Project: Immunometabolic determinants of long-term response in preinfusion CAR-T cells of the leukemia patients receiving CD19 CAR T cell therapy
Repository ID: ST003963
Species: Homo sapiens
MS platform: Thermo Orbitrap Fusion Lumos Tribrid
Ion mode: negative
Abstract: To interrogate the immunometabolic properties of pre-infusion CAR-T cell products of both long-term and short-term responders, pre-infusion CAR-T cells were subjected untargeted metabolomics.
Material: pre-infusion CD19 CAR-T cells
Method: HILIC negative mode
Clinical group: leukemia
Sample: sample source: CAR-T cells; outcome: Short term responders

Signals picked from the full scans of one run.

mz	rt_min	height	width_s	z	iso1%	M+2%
265.0747	3.80	1.6e5	147	-	-	-
235.1211	3.80	5.2e4	76	-	-	-
243.1599	3.80	5.1e4	94	-	-	-
278.9871	3.80	3.4e4	84	-	-	-
222.9908	3.81	4.6e4	43	-	-	-
163.9877	3.81	3.3e4	19	-	-	-
257.1394	3.81	3.3e4	110	-	-	-
199.1710	3.81	3.2e4	132	-	-	-
215.0145	3.82	1.3e5	190	-	-	-
196.0253	3.82	6.1e4	126	-	-	-
215.1289	3.82	3.7e4	117	-	-	-
201.6859	3.84	9.7e4	13	-	-	-
257.1031	3.84	3.5e4	85	-	-	-
202.0612	3.85	2.6e5	18	-	-	-
201.3520	3.85	7.0e4	21	-	-	-
146.0248	3.85	4.2e4	63	-	-	-
243.1793	3.88	5.1e4	147	-	-	-
125.8999	3.88	3.8e4	15	-	-	-
271.1186	3.88	3.2e4	94	-	-	-
242.1033	3.89	7.0e4	95	-	-	-
187.0611	3.89	4.0e4	96	-	-	-
299.1498	3.89	2.9e4	68	-	-	-
268.9422	3.89	2.8e4	94	-	-	-
175.9810	3.90	3.1e4	93	-	-	-
112.9992	3.91	3.0e5	34	-	-	-
202.0350	3.91	4.5e4	10	-	-	-
112.9895	3.92	8.0e4	11	-	-	-
202.1159	3.92	4.3e4	39	-	-	-
202.1088	3.92	3.5e4	10	-	-	-
309.1708	3.93	4.6e4	80	-	-	-
163.0246	3.93	3.0e4	49	-	-	-
202.1210	3.93	2.9e4	9	-	-	-
202.0577	3.94	1.5e5	10	-	-	-
224.0929	3.94	3.8e4	82	-	-	-
285.2070	3.94	2.9e4	120	-	-	-
243.1235	3.95	3.3e4	100	-	-	-
241.1806	3.95	3.1e4	87	-	-	-
213.1132	3.96	3.2e4	56	-	-	-
202.0483	3.97	5.7e4	7	-	-	-
121.0295	3.98	3.1e5	7	-	-	-
112.9880	3.98	1.1e5	11	-	-	-
202.1121	3.98	4.5e4	7	-	-	-
202.0612	3.99	2.0e5	7	-	-	-
201.6834	3.99	8.4e4	7	-	-	-
113.9941	4.00	3.5e4	11	-	-	-
268.1302	4.00	3.5e4	78	-	-	-
202.0426	4.01	7.1e4	4	-	-	-
317.1604	4.01	2.8e4	113	-	-	-
166.9937	4.02	6.1e4	302	-	-	-
202.4756	4.03	8.6e4	5	-	-	-
241.1080	4.03	5.6e4	112	-	-	-
352.2130	4.03	3.3e4	95	-	-	-
259.1186	4.05	3.4e4	100	-	-	-
232.9752	4.06	8.8e4	65	-	-	-
474.9642	4.06	7.1e4	144	-	-	-
199.0982	4.07	6.0e4	104	-	-	-
213.0768	4.07	3.7e4	108	-	-	-
235.9735	4.07	3.4e4	53	-	-	-
112.9815	4.07	3.3e4	5	-	-	-
113.9942	4.08	3.4e4	19	-	-	-
202.4721	4.08	8.3e4	14	-	-	-
208.9838	4.08	4.2e4	74	-	-	-
115.0400	4.09	3.0e5	14	-	-	-
291.9885	4.09	2.6e5	41	1	10	-
85.0065	4.09	3.8e4	16	-	-	-
432.9536	4.10	7.2e4	54	-	-	-
288.0015	4.10	6.8e4	3	-	-	-
187.1341	4.11	2.9e4	184	-	-	-
121.0295	4.13	3.0e5	14	-	-	-
223.9539	4.13	4.2e4	33	-	-	-
267.9341	4.14	4.3e4	39	-	-	-
178.2921	4.15	3.8e4	5	-	-	-
202.1056	4.17	5.2e4	28	-	-	-
249.9773	4.17	3.7e4	38	-	-	-
202.0612	4.17	2.3e5	7	-	-	-
202.4733	4.18	6.0e4	6	-	-	-
85.0059	4.18	3.5e4	11	-	-	-
244.9651	4.19	1.0e5	37	-	-	-
288.0090	4.19	7.5e4	16	-	-	-
144.0454	4.24	6.3e4	45	-	-	-
242.9664	4.25	1.4e5	37	-	-	-
299.2590	4.25	3.0e4	103	-	-	-
240.9695	4.26	2.5e5	41	-	-	-
166.0145	4.26	1.2e5	110	-	-	-
341.9659	4.29	9.3e4	28	-	-	-
115.0400	4.30	3.0e5	7	-	-	-
112.9897	4.32	7.0e4	25	-	-	-
202.4727	4.33	6.1e4	5	-	-	-
202.0581	4.33	1.8e5	12	-	-	-
112.9881	4.33	1.2e5	30	-	-	-
748.5292	4.33	3.6e4	9	-	-	-
722.5140	4.34	5.3e4	7	1	40	-
112.9903	4.34	4.0e4	15	-	-	-
243.9677	4.34	3.0e4	31	-	-	-
790.5613	4.36	4.3e4	9	1	57	-
202.4754	4.37	7.5e4	15	-	-	-
118.9182	4.38	1.8e5	28	-	-	-
178.2915	4.38	3.7e4	7	-	-	-
405.8920	4.40	4.4e4	20	-	-	-
403.8951	4.40	4.1e4	26	-	-	-
178.0510	4.41	1.1e5	26	-	-	-
202.0456	4.41	5.0e4	6	-	-	-
271.2277	4.41	4.1e4	92	-	-	-
351.1115	4.41	3.5e4	89	-	-	-
211.0976	4.41	3.3e4	128	-	-	-
245.8947	4.42	5.0e4	23	-	-	-
231.9782	4.43	5.3e4	42	-	-	-
113.9943	4.44	3.0e4	13	-	-	-
236.9711	4.45	1.5e5	39	-	-	-
201.3520	4.45	4.0e4	10	-	-	-
202.8094	4.45	3.8e4	10	-	-	-
326.1106	4.45	3.0e4	46	-	-	-
112.9992	4.46	2.7e5	11	-	-	-
156.9908	4.46	5.5e4	112	-	-	-
202.1161	4.48	2.9e4	10	-	-	-
116.9344	4.49	6.0e4	17	-	-	-
243.8992	4.49	1.2e5	20	-	-	-
237.9505	4.49	3.6e4	32	-	-	-
154.0986	4.50	7.4e4	53	-	-	-
219.9772	4.51	4.3e4	19	-	-	-
202.0612	4.52	1.7e5	17	-	-	-
243.0062	4.52	4.9e4	74	-	-	-
244.0652	4.52	2.9e4	19	-	-	-
339.9272	4.53	4.5e4	33	-	-	-
91.0302	4.54	1.2e5	52	-	-	-
202.0550	4.54	6.6e4	10	-	-	-
112.9902	4.54	4.1e4	5	-	-	-
177.0205	4.55	2.8e4	91	-	-	-
202.0455	4.56	5.6e4	8	-	-	-
201.6822	4.56	4.7e4	7	-	-	-
243.0621	4.58	2.5e5	17	-	-	-
112.9992	4.58	2.8e5	6	-	-	-
202.0580	4.61	1.0e5	4	-	-	-
225.9265	4.61	4.4e4	26	-	-	-
357.0550	4.64	4.1e4	11	-	-	-
306.0578	4.65	2.6e5	12	-	-	-
115.0401	4.65	2.6e5	4	-	-	-
279.0388	4.65	5.7e4	13	-	-	-
202.1056	4.65	3.2e4	11	-	-	-
92.0254	4.67	1.4e5	46	-	-	-
202.0467	4.67	3.8e4	10	-	-	-
136.0283	4.67	3.7e4	10	-	-	-
197.0431	4.68	3.8e4	38	-	-	-
115.0400	4.69	2.4e5	2	-	-	-
202.0517	4.69	5.5e4	6	-	-	-
248.0398	4.69	3.4e4	17	-	-	-
220.0085	4.69	3.1e4	11	-	-	-
217.0341	4.69	2.9e4	12	-	-	-
425.1235	4.70	7.2e4	40	1	24	-
761.5823	4.72	9.0e4	4	1	43	-
335.9020	4.76	3.4e4	32	-	-	-
202.1087	4.76	3.2e4	7	-	-	-
165.0750	4.78	6.3e4	18	-	-	-
201.6856	4.78	5.4e4	13	-	-	-
112.9992	4.81	2.8e5	7	-	-	-
272.8830	4.81	8.4e4	18	-	-	-
278.0003	4.81	4.6e4	21	-	-	-
313.9309	4.82	9.2e4	21	-	-	-
193.0700	4.83	3.0e5	17	1	10	-
235.9534	4.83	2.1e5	23	-	-	-
248.0798	4.84	4.2e4	5	-	-	-
202.0364	4.84	2.9e4	3	-	-	-
497.1670	4.85	3.9e4	5	-	-	-
582.3778	4.85	5.6e4	3	1	31	-
202.0900	4.86	2.5e5	12	-	-	-
112.9992	4.87	2.8e5	4	-	-	-
554.3461	4.89	1.1e5	3	1	33	-
480.3095	4.89	5.9e4	8	1	31	-
112.9992	4.93	3.0e5	4	1	5	-
202.0900	4.93	2.1e5	5	-	-	-
91.0302	4.93	1.3e5	41	-	-	-
112.9892	4.93	4.2e4	22	-	-	-
85.0066	4.93	2.9e4	11	-	-	-
302.0548	4.94	5.6e4	34	-	-	-
202.4722	4.94	3.6e4	12	-	-	-
398.1235	4.95	5.2e4	23	-	-	-
201.6825	4.95	4.6e4	9	-	-	-
243.8992	5.02	9.9e4	10	-	-	-
258.9208	5.02	5.7e4	30	-	-	-
276.9315	5.02	5.6e4	24	-	-	-
280.9972	5.02	5.1e4	10	-	-	-
270.9258	5.03	3.6e4	10	-	-	-
202.0890	5.04	2.0e5	7	-	-	-
198.9910	5.04	3.0e4	12	-	-	-
232.9793	5.04	4.9e4	13	-	-	-
245.8947	5.04	4.7e4	9	-	-	-
154.9474	5.05	1.9e5	17	-	-	-
310.9020	5.05	1.3e5	11	-	-	-
336.8985	5.05	1.2e5	32	1	25	-
314.9282	5.05	8.4e4	14	-	-	-
370.8686	5.05	4.5e4	15	-	-	-
374.8948	5.05	3.4e4	11	-	-	-
218.0064	5.05	3.3e4	26	-	-	-
311.9015	5.05	2.9e4	11	-	-	-
202.0899	5.06	2.4e5	7	-	-	-
334.9384	5.06	8.5e4	10	1	28	-
234.9213	5.06	7.5e4	14	-	-	-
254.9609	5.06	6.3e4	11	-	-	-
257.9605	5.06	5.7e4	9	-	-	-
268.9420	5.06	2.9e4	12	-	-	-
115.0400	5.07	2.8e5	25	-	-	-
292.8913	5.07	2.2e5	14	-	-	-
233.9241	5.07	1.1e5	11	-	-	-
293.8910	5.07	5.1e4	10	-	-	-
316.9816	5.07	5.0e4	11	-	-	-
201.8485	5.07	4.8e4	10	-	-	-
258.9575	5.07	4.8e4	10	-	-	-
288.8986	5.07	3.4e4	16	-	-	-
294.8883	5.07	3.1e4	12	-	-	-
197.9940	5.07	3.1e4	14	-	-	-
338.9641	5.07	2.9e4	10	-	-	-
197.8526	5.08	2.2e5	10	-	-	-
195.8554	5.08	1.9e5	9	-	-	-
199.8504	5.08	1.2e5	9	-	-	-
292.9457	5.08	8.3e4	12	-	-	-
300.9680	5.08	8.0e4	23	-	-	-
173.9575	5.08	7.7e4	15	-	-	-
236.9528	5.08	7.1e4	9	-	-	-
201.0260	5.08	6.1e4	26	-	-	-
178.9838	5.08	3.3e4	16	-	-	-
184.9380	5.09	7.7e4	18	-	-	-
174.9546	5.09	5.2e4	16	-	-	-
214.8797	5.10	9.8e4	7	-	-	-
225.9265	5.10	4.4e4	10	-	-	-
178.2921	5.10	2.8e4	12	-	-	-
194.9060	5.11	2.9e5	8	-	-	-
187.8611	5.11	2.0e5	4	-	-	-
166.1324	5.11	1.4e5	7	-	-	-
189.8580	5.11	1.1e5	3	-	-	-
216.8802	5.11	7.6e4	3	-	-	-
195.9061	5.11	4.5e4	8	-	-	-
218.8765	5.11	4.2e4	3	-	-	-
186.8644	5.11	3.7e4	4	-	-	-
116.9724	5.11	2.9e4	4	-	-	-
213.8796	5.12	3.0e5	2	-	-	-
315.8333	5.12	2.2e5	2	-	-	-
317.8302	5.12	1.5e5	2	-	-	-
177.9031	5.12	1.2e5	3	-	-	-
215.8767	5.12	1.2e5	3	-	-	-
321.9035	5.12	8.7e4	2	-	-	-
330.9191	5.12	6.0e4	3	-	-	-
198.9083	5.12	4.8e4	2	-	-	-
192.9587	5.12	4.5e4	5	-	-	-
116.9345	5.12	3.4e4	5	-	-	-
312.8834	5.12	3.2e4	3	-	-	-
332.9158	5.12	3.1e4	2	-	-	-
261.8922	5.13	2.8e5	4	-	-	-
221.8423	5.13	2.1e5	5	-	-	-
263.8892	5.13	1.9e5	5	-	-	-
256.8219	5.13	1.8e5	5	-	-	-
174.8285	5.13	1.6e5	5	-	-	-
253.8267	5.13	1.4e5	5	-	-	-
119.9470	5.13	1.4e5	3	-	-	-
258.8188	5.13	1.3e5	5	-	-	-
232.8536	5.13	1.0e5	2	-	-	-
297.8690	5.13	9.0e4	5	-	-	-
299.8660	5.13	8.7e4	5	-	-	-
261.8131	5.13	7.7e4	5	-	-	-
234.8506	5.13	6.9e4	2	-	-	-
196.8772	5.13	6.7e4	2	-	-	-
169.8340	5.13	6.1e4	6	-	-	-
238.9127	5.13	5.4e4	9	-	-	-
176.8259	5.13	5.1e4	4	-	-	-
260.8160	5.13	5.0e4	5	-	-	-
121.9441	5.13	4.4e4	3	-	-	-
198.9547	5.13	1.7e5	4	-	-	-
166.0179	5.13	1.5e5	6	-	-	-
209.9488	5.13	1.4e5	3	-	-	-
174.9642	5.13	1.3e5	5	-	-	-
202.0566	5.13	1.2e5	4	-	-	-
189.8616	5.13	1.0e5	4	-	-	-
171.8886	5.13	9.9e4	3	-	-	-
191.8581	5.13	8.7e4	4	-	-	-
252.9415	5.13	7.8e4	4	-	-	-
173.8857	5.13	6.3e4	2	-	-	-
201.6828	5.13	6.3e4	3	-	-	-
277.0828	5.13	5.1e4	8	-	-	-
156.8658	5.13	4.4e4	3	-	-	-
222.9907	5.13	4.1e4	3	-	-	-
278.9748	5.13	3.4e4	3	-	-	-
186.9335	5.13	3.3e4	11	-	-	-
173.9678	5.13	3.1e4	5	-	-	-
125.9000	5.13	3.1e4	40	-	-	-
241.0013	5.13	2.8e4	5	-	-	-
155.8657	5.14	2.8e5	4	-	-	-
144.8697	5.14	2.6e5	3	-	-	-
146.8668	5.14	2.5e5	4	-	-	-
166.8355	5.14	2.4e5	4	1	20	32
239.9054	5.14	2.3e5	7	1	9	63
275.0358	5.14	2.1e5	4	-	-	-
191.0198	5.14	1.7e5	5	-	-	-
371.1045	5.14	1.7e5	4	1	16	35
157.0367	5.14	1.5e5	3	-	-	-
172.8425	5.14	1.4e5	3	-	-	-
174.8395	5.14	1.3e5	3	-	-	-
260.0708	5.14	1.3e5	11	-	-	-
161.8423	5.14	1.3e5	5	-	-	-
202.0612	5.14	1.2e5	8	-	-	-
182.9301	5.14	1.0e5	3	-	-	-
276.9778	5.14	9.5e4	3	-	-	-
159.8452	5.14	8.7e4	4	-	-	-
168.9142	5.14	7.8e4	5	-	-	-
277.0328	5.14	7.2e4	5	-	-	-
398.1044	5.14	6.4e4	4	-	-	-
217.8580	5.14	6.3e4	3	-	-	-
96.9221	5.14	6.2e4	4	-	-	-
213.0170	5.14	6.2e4	4	-	-	-
151.0262	5.14	6.1e4	4	-	-	-
265.0375	5.14	5.7e4	3	-	-	-
195.0450	5.14	5.6e4	5	-	-	-
184.9274	5.14	5.4e4	3	-	-	-
342.0780	5.14	4.9e4	3	-	-	-
176.8366	5.14	4.9e4	3	-	-	-
154.8688	5.14	4.6e4	5	-	-	-
469.1414	5.14	4.6e4	4	-	-	-
157.8628	5.14	4.6e4	3	-	-	-
202.1056	5.14	4.5e4	9	-	-	-
321.0647	5.14	4.5e4	4	-	-	-
292.0611	5.14	4.5e4	15	-	-	-
176.9613	5.14	4.4e4	7	-	-	-
266.9242	5.14	4.2e4	3	-	-	-
300.0673	5.14	4.2e4	4	-	-	-
165.8372	5.14	4.0e4	5	-	-	-
170.0237	5.14	4.0e4	2	-	-	-
442.1420	5.14	3.9e4	4	-	-	-
202.4726	5.14	3.9e4	4	-	-	-
193.8543	5.14	3.8e4	4	-	-	-
328.0624	5.14	3.7e4	4	-	-	-
150.0422	5.14	3.6e4	4	-	-	-
231.0874	5.14	3.5e4	23	-	-	-
204.8247	5.14	3.4e4	2	-	-	-
85.9996	5.14	3.1e4	53	-	-	-
540.1787	5.14	3.1e4	4	-	-	-
124.9914	5.14	3.1e4	4	-	-	-
301.0515	5.14	3.0e4	3	-	-	-
170.0823	5.14	2.9e4	8	-	-	-
201.8029	5.15	2.0e5	3	-	-	-
108.9020	5.15	8.9e4	4	-	-	-
148.8638	5.15	8.3e4	4	-	-	-
193.8155	5.15	8.1e4	3	-	-	-
110.8991	5.15	5.3e4	4	-	-	-
215.8606	5.15	5.1e4	3	-	-	-
170.9112	5.15	5.1e4	5	-	-	-
155.9112	5.15	3.9e4	5	-	-	-
196.8116	5.15	3.6e4	3	-	-	-
128.9993	5.15	3.4e4	3	-	-	-
191.8164	5.15	3.1e4	3	-	-	-
335.0804	5.15	2.9e4	6	-	-	-
158.8467	5.16	8.4e4	5	-	-	-
219.8551	5.16	7.1e4	4	-	-	-
221.8521	5.16	6.8e4	4	-	-	-
132.8679	5.16	6.4e4	10	-	-	-
134.8654	5.16	4.5e4	9	-	-	-
242.8798	5.16	4.1e4	3	-	-	-
157.9083	5.17	3.0e4	5	-	-	-
202.0898	5.23	1.2e5	3	-	-	-
330.9191	5.23	9.2e4	12	1	26	-
258.9210	5.27	6.4e4	13	-	-	-
129.0194	5.29	1.9e5	6	-	-	-
276.9316	5.29	6.7e4	12	-	-	-
312.9085	5.29	4.8e4	15	-	-	-
332.9161	5.30	3.7e4	11	-	-	-
202.0581	5.34	5.8e4	5	-	-	-
116.0100	5.36	7.9e4	27	-	-	-
202.0478	5.36	3.1e4	8	-	-	-
166.1325	5.37	1.7e5	9	1	9	-
180.8597	5.40	3.8e4	36	-	-	-
202.4728	5.41	3.0e4	4	-	-	-
130.9963	5.42	1.2e5	7	-	-	-
223.0290	5.42	7.6e4	6	-	-	-
128.9993	5.43	1.8e5	7	-	-	-
303.0503	5.43	1.4e5	9	1	13	-
225.0260	5.43	7.7e4	6	-	-	-
201.6829	5.44	2.9e4	3	-	-	-
202.0892	5.44	1.8e5	11	-	-	-
152.0024	5.44	3.1e4	30	-	-	-
91.0302	5.47	8.3e4	3	-	-	-
305.0474	5.47	5.4e4	9	-	-	-
136.9912	5.48	8.8e4	27	-	-	-
152.1170	5.48	8.8e4	18	-	-	-
197.0127	5.50	3.6e4	25	-	-	-
72.9431	5.51	3.0e5	30	-	-	-
91.0302	5.52	9.5e4	3	-	-	-
108.9199	5.52	5.9e4	27	-	-	-
199.0364	5.53	6.5e4	37	-	-	-
144.9919	5.53	4.5e4	32	-	-	-
75.0106	5.53	3.7e4	8	-	-	-
88.0066	5.53	3.5e4	9	-	-	-
112.9893	5.53	3.0e4	8	-	-	-
105.0194	5.54	1.3e5	20	-	-	-
143.0359	5.54	9.6e4	185	-	-	-
142.0510	5.54	9.0e4	37	-	-	-
170.0459	5.54	4.1e4	51	-	-	-
174.0458	5.54	4.1e4	7	-	-	-
89.0074	5.54	3.8e4	19	-	-	-
100.0405	5.54	3.0e4	63	-	-	-
176.0430	5.54	2.9e4	7	-	-	-
193.9793	5.55	9.9e4	12	-	-	-
131.0351	5.55	3.0e5	12	-	-	-
75.0101	5.55	3.8e4	7	-	-	-
